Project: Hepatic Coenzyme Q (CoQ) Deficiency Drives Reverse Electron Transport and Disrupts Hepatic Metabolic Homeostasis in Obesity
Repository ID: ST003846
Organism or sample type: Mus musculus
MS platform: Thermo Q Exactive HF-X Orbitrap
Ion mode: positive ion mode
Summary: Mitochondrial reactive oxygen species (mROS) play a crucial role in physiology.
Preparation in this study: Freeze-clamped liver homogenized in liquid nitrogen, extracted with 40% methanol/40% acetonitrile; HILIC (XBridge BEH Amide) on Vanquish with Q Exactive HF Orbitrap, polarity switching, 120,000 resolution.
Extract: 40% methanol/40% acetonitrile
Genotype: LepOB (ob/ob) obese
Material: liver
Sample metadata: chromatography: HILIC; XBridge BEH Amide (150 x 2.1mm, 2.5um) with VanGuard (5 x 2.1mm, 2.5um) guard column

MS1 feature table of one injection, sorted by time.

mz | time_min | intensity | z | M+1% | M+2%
844.654 | 1.92 | 1.4e5 | - | - | -
256.965 | 1.92 | 9.7e4 | - | - | -
842.639 | 1.92 | 5.7e4 | - | - | -
341.228 | 1.92 | 3.6e4 | - | - | -
841.627 | 1.92 | 2.4e4 | - | - | -
825.560 | 1.92 | 2.4e4 | - | - | -
399.770 | 1.92 | 2.0e4 | - | - | -
538.281 | 1.95 | 1.2e5 | - | - | -
480.278 | 1.95 | 1.2e5 | - | - | -
498.289 | 1.95 | 9.5e4 | - | - | -
462.267 | 1.95 | 6.3e4 | - | - | -
316.002 | 1.95 | 3.3e4 | - | - | -
893.658 | 1.95 | 2.9e4 | - | - | -
299.971 | 1.95 | 2.3e4 | - | - | -
278.956 | 1.95 | 2.1e4 | - | - | -
846.670 | 1.97 | 3.5e4 | - | - | -
126.022 | 1.97 | 2.9e4 | - | - | -
359.125 | 1.97 | 1.8e4 | - | - | -
496.957 | 1.97 | 1.6e4 | - | - | -
199.039 | 1.99 | 1.5e5 | - | - | -
102.034 | 1.99 | 2.1e4 | - | - | -
403.233 | 1.99 | 2.1e4 | - | - | -
409.184 | 1.99 | 1.5e4 | - | - | -
277.105 | 2.01 | 1.7e5 | - | - | -
384.977 | 2.01 | 1.7e4 | - | - | -
322.990 | 2.01 | 1.5e4 | - | - | -
165.001 | 2.01 | 1.4e4 | - | - | -
297.991 | 2.04 | 1.5e5 | - | - | -
218.034 | 2.04 | 1.3e5 | - | - | -
268.999 | 2.04 | 1.2e5 | - | - | -
178.123 | 2.04 | 9.1e4 | - | - | -
154.050 | 2.04 | 7.7e4 | - | - | -
420.971 | 2.04 | 7.2e4 | - | - | -
296.957 | 2.04 | 6.7e4 | - | - | -
255.981 | 2.04 | 4.7e4 | - | - | -
378.960 | 2.04 | 4.7e4 | - | - | -
286.201 | 2.04 | 2.5e4 | - | - | -
223.009 | 2.04 | 2.1e4 | - | - | -
339.971 | 2.04 | 2.0e4 | - | - | -
238.915 | 2.04 | 1.9e4 | - | - | -
301.187 | 2.04 | 1.5e4 | - | - | -
143.036 | 2.04 | 1.4e4 | - | - | -
302.974 | 2.06 | 1.0e5 | - | - | -
449.338 | 2.06 | 2.3e4 | - | - | -
198.951 | 2.06 | 1.9e4 | - | - | -
402.921 | 2.06 | 1.8e4 | - | - | -
138.968 | 2.08 | 1.5e5 | - | - | -
177.007 | 2.08 | 9.9e4 | - | - | -
297.202 | 2.08 | 8.6e4 | - | - | -
288.916 | 2.08 | 3.4e4 | - | - | -
328.233 | 2.08 | 2.3e4 | - | - | -
377.849 | 2.08 | 2.1e4 | - | - | -
307.161 | 2.08 | 1.7e4 | - | - | -
195.018 | 2.08 | 1.5e4 | - | - | -
344.985 | 2.10 | 1.7e5 | 1 | 12 | -
202.922 | 2.10 | 8.9e4 | - | - | -
162.929 | 2.10 | 6.0e4 | - | - | -
133.960 | 2.10 | 5.1e4 | - | - | -
96.958 | 2.10 | 5.0e4 | - | - | -
253.176 | 2.10 | 4.4e4 | - | - | -
426.988 | 2.10 | 4.0e4 | - | - | -
326.935 | 2.10 | 3.0e4 | - | - | -
187.999 | 2.10 | 2.9e4 | - | - | -
368.946 | 2.10 | 2.8e4 | - | - | -
176.983 | 2.10 | 2.6e4 | - | - | -
156.979 | 2.10 | 2.5e4 | - | - | -
222.055 | 2.10 | 2.2e4 | - | - | -
172.944 | 2.10 | 2.1e4 | - | - | -
261.905 | 2.10 | 2.0e4 | - | - | -
265.887 | 2.10 | 2.0e4 | - | - | -
144.951 | 2.10 | 1.9e4 | - | - | -
278.908 | 2.10 | 1.9e4 | - | - | -
234.197 | 2.10 | 1.6e4 | - | - | -
259.907 | 2.10 | 1.6e4 | - | - | -
220.971 | 2.13 | 1.8e5 | - | - | -
244.932 | 2.13 | 8.3e4 | - | - | -
284.207 | 2.13 | 7.0e4 | - | - | -
362.929 | 2.13 | 5.0e4 | - | - | -
274.975 | 2.13 | 4.5e4 | - | - | -
320.918 | 2.13 | 3.5e4 | - | - | -
187.957 | 2.13 | 2.8e4 | - | - | -
350.897 | 2.13 | 2.3e4 | - | - | -
280.954 | 2.13 | 2.2e4 | - | - | -
266.975 | 2.13 | 2.1e4 | - | - | -
147.978 | 2.13 | 1.8e4 | - | - | -
137.984 | 2.13 | 1.7e4 | - | - | -
263.977 | 2.13 | 1.4e4 | - | - | -
131.962 | 2.15 | 1.1e5 | - | - | -
240.181 | 2.15 | 9.0e4 | - | - | -
274.201 | 2.15 | 6.8e4 | - | - | -
226.988 | 2.15 | 3.5e4 | - | - | -
286.918 | 2.15 | 3.1e4 | - | - | -
167.154 | 2.15 | 3.1e4 | - | - | -
214.954 | 2.15 | 2.7e4 | - | - | -
386.890 | 2.15 | 2.2e4 | - | - | -
182.026 | 2.15 | 2.1e4 | - | - | -
267.885 | 2.15 | 1.8e4 | - | - | -
298.936 | 2.15 | 1.4e4 | - | - | -
147.984 | 2.17 | 1.1e5 | - | - | -
194.886 | 2.17 | 2.4e4 | - | - | -
